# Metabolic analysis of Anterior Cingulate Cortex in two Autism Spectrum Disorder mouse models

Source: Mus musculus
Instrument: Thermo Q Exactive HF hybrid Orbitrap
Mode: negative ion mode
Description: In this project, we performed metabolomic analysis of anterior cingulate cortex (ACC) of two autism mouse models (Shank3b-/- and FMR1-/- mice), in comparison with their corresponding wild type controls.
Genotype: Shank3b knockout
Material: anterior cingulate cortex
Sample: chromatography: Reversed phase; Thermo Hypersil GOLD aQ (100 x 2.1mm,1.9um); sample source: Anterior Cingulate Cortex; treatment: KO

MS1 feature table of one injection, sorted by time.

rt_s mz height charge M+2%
737 126.931 1.4e5 - -
737 317.977 1.3e5 - -
738 231.051 8.2e5 - -
738 276.054 7.1e5 - -
738 175.021 4.2e5 - -
738 230.055 2.4e5 - -
738 246.063 2.4e5 - -
738 290.070 1.3e5 - -
738 277.051 5.7e5 - -
738 275.058 4.8e5 - -
738 173.955 4.3e5 - -
738 213.150 4.1e5 - -
738 195.027 2.0e5 - -
738 188.040 1.8e5 - -
738 1347.147 1.7e5 - -
738 274.062 1.6e5 - -
738 252.929 1.6e5 - -
738 203.035 1.5e5 - -
738 155.028 1.2e5 - -
738 278.925 1.2e5 - -
738 144.924 1.2e5 - -
739 230.870 6.3e5 - -
739 445.188 6.2e5 1 -
739 235.039 3.1e5 - -
739 257.974 1.7e5 - -
739 174.025 4.3e5 - -
739 162.935 2.2e5 - -
739 116.951 1.9e5 - -
739 118.933 1.3e5 - -
740 244.955 1.0e6 - -
740 201.860 7.1e5 - -
740 217.962 2.8e5 - -
740 415.265 2.4e5 1 -
740 119.925 2.0e5 - -
740 160.972 1.1e5 - -
740 245.955 1.9e5 - -
740 169.124 1.6e5 - -
740 143.072 1.2e5 - -
742 287.224 2.9e5 - -
742 258.971 2.5e5 - -
742 241.182 1.8e5 - -
742 202.858 1.8e5 - -
742 243.959 8.2e5 - -
742 329.234 2.0e5 - -
742 232.935 1.2e5 - -
742 285.208 7.4e5 1 -
742 327.165 2.8e5 - -
742 277.182 1.8e5 - -
743 230.123 1.1e5 - -
744 228.947 2.8e5 - -
744 115.917 1.8e5 - -
744 162.940 1.3e5 - -
744 219.140 2.4e5 - -
744 373.046 1.2e5 - -
745 116.952 1.8e5 - -
746 215.166 4.3e5 1 -
747 473.220 4.0e5 1 -
747 115.899 3.3e5 - -
747 243.197 2.5e5 - -
747 339.165 4.7e5 1 -
747 115.943 2.9e5 - -
747 297.208 1.2e5 - -
749 227.166 1.4e5 - -
749 323.224 2.3e5 1 -
749 211.135 1.8e5 - -
749 116.952 1.8e5 - -
750 358.297 7.3e5 1 -
750 115.944 3.3e5 1 -
750 285.127 2.2e5 - -
750 331.250 1.9e5 - -
751 1178.999 1.6e5 - -
751 351.219 4.7e5 1 -
751 115.917 1.6e5 - -
751 1178.399 1.1e5 - -
751 1473.253 4.2e5 2 -
751 1473.003 3.9e5 2 -
751 231.939 2.2e5 - -
752 1472.751 1.1e5 - -
752 115.923 3.6e5 - -
752 115.899 3.3e5 - -
752 198.865 3.3e5 - -
752 116.931 2.1e5 - -
752 241.182 2.1e5 - -
752 116.907 1.8e5 - -
752 160.901 1.1e5 - -
752 277.145 4.5e5 1 -
752 1178.601 1.1e5 - -
753 315.198 3.4e5 1 -
753 216.850 1.1e5 - -
753 333.208 3.3e5 1 -
753 1178.801 1.1e5 - -
753 415.265 5.1e5 1 -
753 115.917 1.7e5 - -
754 285.208 3.1e5 1 -
754 229.943 9.7e5 - -
754 268.193 4.0e5 - -
754 255.197 2.4e5 1 -
754 203.947 9.2e5 - -
754 115.944 3.4e5 - -
754 116.952 1.9e5 - -
754 115.927 1.8e5 - -
754 160.973 1.2e5 - -
755 267.197 2.1e5 - -
755 115.916 1.9e5 - -
755 373.046 1.5e5 1 -
756 417.230 1.3e5 - -
756 263.133 2.9e5 1 -
757 357.223 1.4e5 - -
757 174.935 1.1e5 - -
757 311.224 6.1e5 1 -
757 115.944 3.2e5 - -
757 353.234 1.2e5 - -
757 241.855 1.1e5 - -
757 243.197 1.1e5 - -
758 287.224 2.1e5 - -
758 297.118 2.6e5 - -
759 277.182 2.7e5 1 -
759 390.241 2.2e5 - -
759 349.203 2.0e5 - -
759 115.898 3.3e5 - -
759 269.177 1.4e5 - -
759 160.899 1.1e5 - -
759 111.021 1.1e5 - -
760 183.140 4.7e5 1 -
760 331.250 1.1e5 - -
760 447.136 2.4e5 - -
760 229.182 1.4e5 - -
760 260.046 6.2e5 - -
760 259.865 1.5e5 - -
761 118.305 2.2e5 - -
761 229.026 1.4e5 - -
761 513.124 1.1e5 1 -
761 459.205 2.6e5 1 -
761 116.953 1.7e5 - -
761 583.128 1.1e5 - -
761 539.120 1.1e5 - -
762 335.224 8.2e5 - -
762 375.022 1.3e5 - -
763 115.917 1.8e5 - -
764 115.943 3.2e5 - -
764 197.023 1.8e5 - -
764 407.282 1.4e5 - -
764 241.182 3.8e5 1 -
765 314.940 8.9e5 1 99
765 415.265 4.5e5 1 -
765 370.261 4.0e5 1 -
765 318.934 3.1e5 - -
765 325.239 1.1e5 - -
765 140.931 2.0e5 - -
766 243.197 1.5e5 - -
766 332.932 1.3e5 - -
766 330.935 1.3e5 - -
766 879.845 1.1e5 - -
766 348.901 8.8e5 1 -
766 879.559 1.4e5 - -
766 308.905 1.1e5 - -
766 306.908 2.4e5 - -
766 115.917 1.9e5 - -
766 879.702 1.3e5 - -
767 350.898 1.1e6 1 48
767 304.911 1.8e5 - -
767 329.234 1.8e5 - -
767 354.892 1.1e5 - -
767 361.201 1.4e5 - -
767 331.046 1.3e5 - -
767 261.187 6.0e5 1 -
767 215.166 5.1e5 1 -
767 269.249 1.2e5 - -
767 315.255 1.2e5 - -
767 301.239 1.2e5 - -
767 160.973 1.1e5 - -
768 323.205 1.7e5 - -
768 379.123 1.7e5 - -
768 341.180 3.2e5 - -
768 303.198 1.8e5 - -
769 249.187 1.4e5 - -
769 439.319 2.6e5 1 -
769 116.952 1.8e5 - -
770 353.180 4.1e5 1 -
770 267.197 3.0e5 1 -
771 227.166 2.9e5 - -
771 375.219 1.6e5 - -
771 556.269 1.1e5 - -
771 116.953 1.5e5 - -
771 1173.842 1.4e5 - -
771 239.166 1.3e5 - -
771 115.899 3.3e5 - -
772 359.224 5.5e5 1 -
772 357.246 1.2e5 - -
772 311.224 7.7e5 1 -
772 1043.417 1.3e5 - -
773 258.865 1.4e5 - -
773 183.140 1.2e5 - -
774 473.220 5.4e5 1 -
775 244.138 3.7e5 1 -
776 243.197 2.3e5 - -
776 379.298 1.1e5 - -
776 283.192 1.0e6 1 -
776 439.319 2.1e5 1 -
776 361.240 1.1e5 - -
776 285.208 4.8e5 1 -
776 115.917 1.7e5 - -
777 116.907 1.4e5 - -
777 277.145 1.2e6 1 -
777 229.182 4.5e5 1 -
777 344.881 1.7e5 - -
777 299.027 1.2e5 - -
778 283.212 4.1e5 - -
779 315.198 2.5e5 1 -
779 115.927 2.0e5 - -
779 241.182 5.8e5 1 -
779 287.224 4.3e5 1 -
779 281.144 1.8e5 - -
779 281.213 2.0e5 - -
779 115.916 1.8e5 - -
779 173.028 1.6e5 - -
779 318.778 1.5e5 - -
779 317.780 3.9e5 - -
779 160.939 2.6e5 - -
779 177.017 2.1e5 - -
779 287.039 2.0e5 - -
780 264.034 6.2e5 - -
780 214.860 6.9e5 - -
780 242.962 2.3e5 - -
780 176.060 3.7e5 - -
780 288.035 2.8e5 - -
780 313.182 1.7e5 - -
780 231.140 1.1e5 - -
781 372.277 2.0e5 - -
781 255.197 1.6e5 - -
781 222.023 2.3e5 - -
783 355.196 3.1e5 - -
783 295.229 2.2e5 - -
783 177.056 4.8e5 - -
783 116.907 1.5e5 - -
783 115.916 1.8e5 - -
783 415.262 1.1e5 - -
784 337.240 1.4e5 - -
784 249.150 1.3e5 - -
784 311.133 2.2e5 - -
784 196.027 2.0e5 - -
785 160.939 2.5e5 - -
785 219.176 1.4e5 - -
785 195.140 1.2e5 - -
785 260.861 4.4e5 - -
785 115.898 3.5e5 - -
786 335.224 7.5e5 1 -
786 191.072 4.4e5 - -
786 221.155 1.2e5 - -
786 290.031 1.1e5 - -
787 265.031 4.4e5 - -
787 115.943 3.2e5 - -
787 374.292 2.2e5 - -
787 287.224 1.4e5 - -
788 190.075 3.3e5 - -
788 144.033 2.0e5 - -
788 309.208 1.5e5 - -
789 243.197 5.9e5 1 -
789 304.053 4.7e5 - -
789 145.030 2.8e5 - -
789 160.939 2.6e5 - -
789 162.931 2.5e5 - -
789 473.221 1.9e5 1 -
789 298.047 1.5e5 - -
790 297.048 6.6e5 - -
790 115.923 3.9e5 - -
790 332.043 1.5e5 - -
790 314.079 3.4e5 - -
790 315.076 2.3e5 - -
790 197.155 8.3e5 1 -
790 349.057 1.3e5 - -
792 303.183 1.3e5 - -
792 325.170 1.2e5 - -
792 384.313 7.1e5 1 -
792 335.192 1.5e5 - -
793 255.197 2.7e5 1 -
793 277.182 1.4e5 - -
793 115.923 3.8e5 - -
793 309.038 1.6e5 - -
794 293.213 1.0e6 1 -
794 115.899 3.4e5 - -
794 116.906 1.7e5 - -
794 160.899 1.1e5 - -
794 330.208 1.3e5 - -
795 229.182 2.0e5 - -
795 297.208 1.3e5 - -
795 325.239 1.2e5 - -
795 115.917 1.8e5 - -
795 115.917 1.2e5 - -
795 204.031 3.6e5 - -
796 296.224 2.4e5 1 -
796 116.931 2.4e5 - -
796 278.050 1.6e5 - -
796 447.066 1.2e5 - -
797 285.208 8.7e5 1 -
797 279.197 2.5e5 - -
797 415.262 1.4e5 - -
797 130.018 4.7e5 - -
797 538.259 1.4e5 - -
797 312.256 1.2e5 - -
798 305.050 1.2e6 - -
798 372.277 2.9e5 1 -
798 308.042 2.4e5 - -
798 320.232 2.4e5 - -
798 223.020 2.0e5 - -
798 283.138 1.9e5 - -
798 259.050 1.4e5 - -
798 301.218 1.3e5 - -
798 131.014 6.1e5 - -
798 242.851 3.6e5 - -
798 374.292 3.1e5 1 -
799 287.224 8.3e5 1 -
799 115.923 3.6e5 - -
799 116.931 1.9e5 - -
799 289.032 1.7e5 - -
799 316.780 1.1e6 - -
799 598.348 3.8e5 1 -
799 343.884 1.6e5 - -
799 352.250 1.5e5 - -
800 335.224 9.5e5 1 -
800 247.171 1.8e5 - -
801 386.329 3.9e5 1 -
801 267.197 2.9e5 1 -
801 307.043 9.4e5 - -
801 199.852 4.4e5 - -
801 292.229 3.0e5 - -
801 321.058 1.8e5 - -
801 272.232 1.7e5 - -
801 381.349 1.6e5 - -
801 257.213 1.3e5 - -
801 115.944 3.5e5 - -
801 540.275 2.8e5 - -
801 151.020 2.5e5 - -
801 116.952 1.8e5 - -
801 294.216 1.7e5 - -
802 314.786 2.0e5 - -
802 516.275 1.2e5 - -
803 293.213 7.4e5 - -
803 281.213 1.2e5 - -
803 303.057 1.4e5 - -
804 307.229 2.6e5 - -
804 363.255 1.5e5 - -
804 1022.177 1.1e5 - -
804 255.197 3.3e5 1 -
804 162.044 3.3e5 - -
804 401.303 1.8e5 - -
804 381.085 1.6e5 - -
804 1021.844 1.5e5 - -
804 261.861 1.2e5 - -
805 115.899 3.3e5 - -
805 319.065 2.2e5 - -
805 367.163 1.9e5 - -
805 115.916 1.8e5 - -
805 116.906 1.7e5 - -
805 301.218 8.3e5 1 -
805 219.140 1.6e5 - -
806 303.197 1.3e5 - -
807 115.923 4.0e5 - -
807 293.180 4.0e5 1 -
807 116.931 2.1e5 - -
807 271.229 9.3e5 1 -
807 291.164 4.0e5 1 -
807 333.208 1.9e5 - -
807 391.287 1.4e5 - -
807 325.149 1.3e5 - -
807 361.206 1.3e5 - -
808 163.040 4.3e5 - -
808 218.853 3.7e5 - -
808 238.038 1.4e5 - -
808 325.218 1.1e5 - -
808 116.934 1.1e5 - -
808 287.223 1.2e5 - -
809 115.899 3.1e5 - -
809 320.062 3.1e5 - -
809 429.277 2.8e5 1 -
809 116.907 1.5e5 - -
809 457.320 1.4e5 - -
810 205.943 2.7e5 - -
810 167.108 1.9e5 - -
810 202.950 1.7e5 - -
810 381.356 1.6e5 - -
811 359.224 2.1e5 - -
811 309.175 1.3e5 - -
811 492.275 1.1e5 - -
812 115.898 3.1e5 - -
812 247.171 1.6e5 - -
812 257.213 2.8e5 - -
812 341.251 1.2e5 - -
813 223.171 8.4e5 1 -
813 357.276 2.0e5 - -
813 279.046 1.2e5 - -
813 299.777 1.9e5 - -
813 115.916 1.9e5 - -
813 115.917 1.4e5 - -
813 446.259 1.2e5 - -
814 419.154 8.5e5 1 -
814 283.229 7.7e5 1 -
814 401.232 4.9e5 1 -
814 115.943 3.4e5 - -
814 362.239 2.8e5 - -
